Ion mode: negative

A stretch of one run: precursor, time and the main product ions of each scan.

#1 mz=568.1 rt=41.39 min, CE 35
top (above 60% of base peak)	347.8
mid (5-25%)	207.0 304.0 348.8 499.6 500.6 508.9 521.7
low (below 5%)	324.8 432.6 484.6 497.9 498.8 520.8 523.0 544.8 548.9

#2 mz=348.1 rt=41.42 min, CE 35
top (above 60% of base peak)	206.9 304.0
high (25-60%)	290.8
mid (5-25%)	278.9 305.1
low (below 5%)	208.0 281.0

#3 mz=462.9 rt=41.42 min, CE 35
top (above 60% of base peak)	404.8
mid (5-25%)	403.8 405.9
low (below 5%)	160.9 162.9 218.9 220.9 395.0 416.0 416.8

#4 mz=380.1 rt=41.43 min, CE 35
top (above 60% of base peak)	302.0
high (25-60%)	265.0
mid (5-25%)	303.0
low (below 5%)	243.0 266.0 310.9 320.8 322.9 334.8 337.0 346.1

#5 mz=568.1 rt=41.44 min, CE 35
top (above 60% of base peak)	347.9
mid (5-25%)	207.1 304.0 500.8 510.9 521.6 522.8
low (below 5%)	219.0 323.0 324.8 349.1 406.3 432.2 432.8 484.7 498.6 508.4 511.9 520.6 524.2 551.0

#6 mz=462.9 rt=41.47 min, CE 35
top (above 60% of base peak)	404.9
mid (5-25%)	218.8 404.0 405.9
low (below 5%)	162.9 221.0 394.8 403.0 415.5 416.6 417.7

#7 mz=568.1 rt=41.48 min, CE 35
top (above 60% of base peak)	347.8
mid (5-25%)	207.0 304.0 348.8 432.6 500.7 521.9
low (below 5%)	219.1 270.1 324.8 485.1 498.6 499.4 509.1 510.8 520.9 524.6 549.0

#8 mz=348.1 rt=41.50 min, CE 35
top (above 60% of base peak)	207.0 304.0
high (25-60%)	290.8
mid (5-25%)	278.9 305.1
low (below 5%)	208.1 281.1

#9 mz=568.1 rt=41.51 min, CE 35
top (above 60% of base peak)	347.9
high (25-60%)	207.1
mid (5-25%)	304.1 349.0 498.8 500.8 522.1
low (below 5%)	218.9 322.9 325.0 430.9 432.9 499.7 508.6 511.0 520.1 521.1 522.9 548.4 549.8

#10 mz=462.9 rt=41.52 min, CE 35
top (above 60% of base peak)	404.8
high (25-60%)	404.0
mid (5-25%)	219.0 221.0 405.9
low (below 5%)	160.8 163.0 394.6 403.1 415.8 417.8

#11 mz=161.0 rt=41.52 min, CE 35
top (above 60% of base peak)	124.9 160.9
mid (5-25%)	73.0 89.0 131.1 132.8 143.2
low (below 5%)	74.9 92.6 101.2 116.0 125.7 130.2

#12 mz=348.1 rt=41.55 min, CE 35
top (above 60% of base peak)	207.0 304.0
high (25-60%)	290.9
mid (5-25%)	278.9 305.1
low (below 5%)	208.1 280.9

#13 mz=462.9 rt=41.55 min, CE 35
top (above 60% of base peak)	404.9
mid (5-25%)	218.9 221.0 403.8 405.9
low (below 5%)	161.0 394.9 402.9 415.9 417.3 418.1

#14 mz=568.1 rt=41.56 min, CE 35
top (above 60% of base peak)	348.0
mid (5-25%)	207.0 304.1 433.0 498.8 500.7 509.0 510.9 521.7
low (below 5%)	324.9 347.2 349.0 432.0 497.8 499.8 520.2 534.2 545.9 548.9

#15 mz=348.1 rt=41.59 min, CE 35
top (above 60% of base peak)	207.0 304.1
high (25-60%)	290.9
mid (5-25%)	278.9 305.1
low (below 5%)	208.1 280.5 281.2

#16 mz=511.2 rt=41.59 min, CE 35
top (above 60% of base peak)	323.1 463.9
high (25-60%)	341.1 464.8
mid (5-25%)	153.0 187.1 324.2 425.9 442.8 453.9 454.9 465.8 467.1
low (below 5%)	337.1 376.5 392.2 413.0 419.0 421.0 426.5 428.0 434.0 441.8 443.7 447.1 449.9 452.2 453.0 481.6 491.0 492.4 494.4

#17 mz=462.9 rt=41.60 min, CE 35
top (above 60% of base peak)	404.8
mid (5-25%)	219.0 403.9 405.8
low (below 5%)	161.0 162.9 221.0 394.9 403.0 415.9 417.9 418.9

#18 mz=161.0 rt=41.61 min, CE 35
top (above 60% of base peak)	160.9
high (25-60%)	125.0
low (below 5%)	73.0 85.0 88.9 96.9 104.8 113.1 116.0 117.1 126.0 132.9 140.9 141.8 143.1 146.1

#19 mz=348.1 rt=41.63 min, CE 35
top (above 60% of base peak)	207.0 304.0
high (25-60%)	290.9
mid (5-25%)	208.0 305.0
low (below 5%)	278.8 280.9

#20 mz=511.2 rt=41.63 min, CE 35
top (above 60% of base peak)	323.0 463.9 464.8
high (25-60%)	465.8
mid (5-25%)	187.0 324.2 341.1 376.0 420.8 442.6 443.4 451.9 453.0 453.9 454.9 466.6 493.9
low (below 5%)	162.9 274.1 325.0 325.8 342.1 347.7 355.1 359.0 366.8 374.8 379.4 409.0 424.7 432.0 478.3 479.4 489.1 490.7

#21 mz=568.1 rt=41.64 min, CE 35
top (above 60% of base peak)	347.9
mid (5-25%)	206.9 304.0 324.9 498.6 500.7 520.6 521.9
low (below 5%)	218.9 348.7 355.1 405.4 415.9 432.6 483.1 499.7 508.7 510.8 521.3 522.8 523.9 549.7 551.1

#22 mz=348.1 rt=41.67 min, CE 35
top (above 60% of base peak)	207.0 304.0
high (25-60%)	290.9
mid (5-25%)	208.1 278.8
low (below 5%)	281.1 305.1

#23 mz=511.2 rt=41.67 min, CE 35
top (above 60% of base peak)	322.9
high (25-60%)	463.9 464.7 465.9
mid (5-25%)	187.0 324.1 341.0 441.7 442.9 452.8 454.9 466.9 493.2
low (below 5%)	268.1 311.0 321.0 347.9 354.9 367.1 374.5 384.3 405.1 425.0 438.1 451.6 453.9 477.9 483.2 486.7

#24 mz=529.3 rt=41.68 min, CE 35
top (above 60% of base peak)	460.7
high (25-60%)	178.9 427.2 470.8
mid (5-25%)	247.1 352.9 409.1 428.2 461.9 470.0 471.9 472.9 481.7 482.6 483.8
low (below 5%)	248.2 402.7 463.2 469.0 484.8 486.0 511.2

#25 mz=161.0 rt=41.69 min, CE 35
top (above 60% of base peak)	160.9
high (25-60%)	124.9
mid (5-25%)	116.9 126.0 131.0
low (below 5%)	83.1 85.0 86.9 89.0 92.8 99.1 104.9 144.0

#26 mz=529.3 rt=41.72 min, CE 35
top (above 60% of base peak)	460.7
high (25-60%)	179.0 427.1
mid (5-25%)	161.0 247.1 347.8 392.8 428.2 461.8 469.9 470.7 472.8 481.8 482.9 483.8 510.3
low (below 5%)	409.3 444.6 471.8 511.1

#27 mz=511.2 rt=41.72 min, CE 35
top (above 60% of base peak)	323.0
high (25-60%)	341.1 463.8 464.8
mid (5-25%)	324.0 419.6 441.8 442.6 451.7 452.9 454.6 465.7 466.7 492.8
low (below 5%)	179.1 187.0 319.7 342.3 364.7 365.7 373.7 383.0 420.8 437.0 455.2 479.4 490.9

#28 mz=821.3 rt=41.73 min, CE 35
top (above 60% of base peak)	698.1 789.1
high (25-60%)	517.1 790.3
mid (5-25%)	518.3 685.1 686.1 687.1 699.2 775.2 776.2 777.3 803.1 804.3
low (below 5%)	337.0 653.2 654.1 658.5 666.2 745.2 749.4 771.1 772.2 773.4

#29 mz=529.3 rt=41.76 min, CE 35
top (above 60% of base peak)	427.2 460.8
high (25-60%)	178.9
mid (5-25%)	161.0 247.1 428.1 459.9 461.8 470.8 472.9 481.5 510.9
low (below 5%)	180.1 189.1 190.6 265.1 287.0 469.8 471.9 482.7 486.7

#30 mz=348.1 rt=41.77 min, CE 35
top (above 60% of base peak)	206.9 304.0
high (25-60%)	290.9
mid (5-25%)	279.0
low (below 5%)	208.1 280.9 305.1

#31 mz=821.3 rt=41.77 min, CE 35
top (above 60% of base peak)	698.1 789.2
high (25-60%)	777.2 790.2
mid (5-25%)	517.1 518.2 654.0 685.1 686.2 699.2 775.3 776.3 803.1 804.2
low (below 5%)	641.0 655.1 659.2 666.2 687.3 753.2 771.3 773.3 787.1

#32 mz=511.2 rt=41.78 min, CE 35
top (above 60% of base peak)	323.1 464.2 464.9
high (25-60%)	465.9
mid (5-25%)	187.2 337.3 341.2 347.9 408.6 419.1 441.7 450.3 451.8 452.9 454.0 454.8 466.9 487.3 488.6 491.2 492.5
low (below 5%)	153.1 205.9 313.0 320.9 324.1 349.0 365.0 375.2 414.1 442.6 443.6 469.0 473.9 493.2 494.7

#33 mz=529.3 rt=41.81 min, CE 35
top (above 60% of base peak)	460.8
high (25-60%)	179.0 427.2
mid (5-25%)	247.1 428.2 460.1 461.8 470.0 470.8 472.8 481.8 482.7 483.6
low (below 5%)	161.1 189.0 350.8 471.9 485.3 511.3

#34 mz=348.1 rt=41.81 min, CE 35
top (above 60% of base peak)	207.0 304.0
high (25-60%)	290.8
mid (5-25%)	279.0 305.1
low (below 5%)	208.0 280.8

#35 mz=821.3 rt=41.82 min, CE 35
top (above 60% of base peak)	698.1 789.1
high (25-60%)	775.2 777.3
mid (5-25%)	517.2 659.1 686.2 699.2 776.2 790.2 803.2
low (below 5%)	518.2 641.1 653.2 654.2 657.0 666.2 667.1 685.3 687.3 771.1 773.9 778.3 804.0

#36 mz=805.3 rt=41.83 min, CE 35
top (above 60% of base peak)	643.2 773.2
high (25-60%)	774.2
mid (5-25%)	623.1 641.1 644.2 759.0 771.2 772.5
low (below 5%)	593.2 624.1 642.0 682.2 743.0 757.9 760.3

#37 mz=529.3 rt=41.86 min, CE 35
top (above 60% of base peak)	460.8
high (25-60%)	179.0 427.2 470.8
mid (5-25%)	247.1 428.2 459.9 461.9 469.9 471.9 472.9 481.6 482.7 483.6 484.9 512.0
low (below 5%)	161.1 287.0 347.9 463.0 468.9 485.5 501.7 509.7

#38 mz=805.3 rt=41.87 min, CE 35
top (above 60% of base peak)	643.2 773.2
mid (5-25%)	623.1 624.1 641.1 642.1 644.3 758.2 771.3 772.4 774.2
low (below 5%)	625.1 682.4 683.3 743.1 759.2

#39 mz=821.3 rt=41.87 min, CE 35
top (above 60% of base peak)	698.1 777.4
high (25-60%)	775.3 776.8 789.1
mid (5-25%)	337.1 517.1 641.1 659.0 666.1 686.2 687.4 699.2 773.6 774.6 787.2 790.2 803.1
low (below 5%)	518.3 536.1 598.2 626.3 627.4 642.1 657.1 658.1 685.1 747.1 751.7 753.6 770.4 772.9 778.3 804.1

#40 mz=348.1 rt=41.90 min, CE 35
top (above 60% of base peak)	207.0 303.9
high (25-60%)	290.8
mid (5-25%)	278.8 305.0
low (below 5%)	208.0 281.0
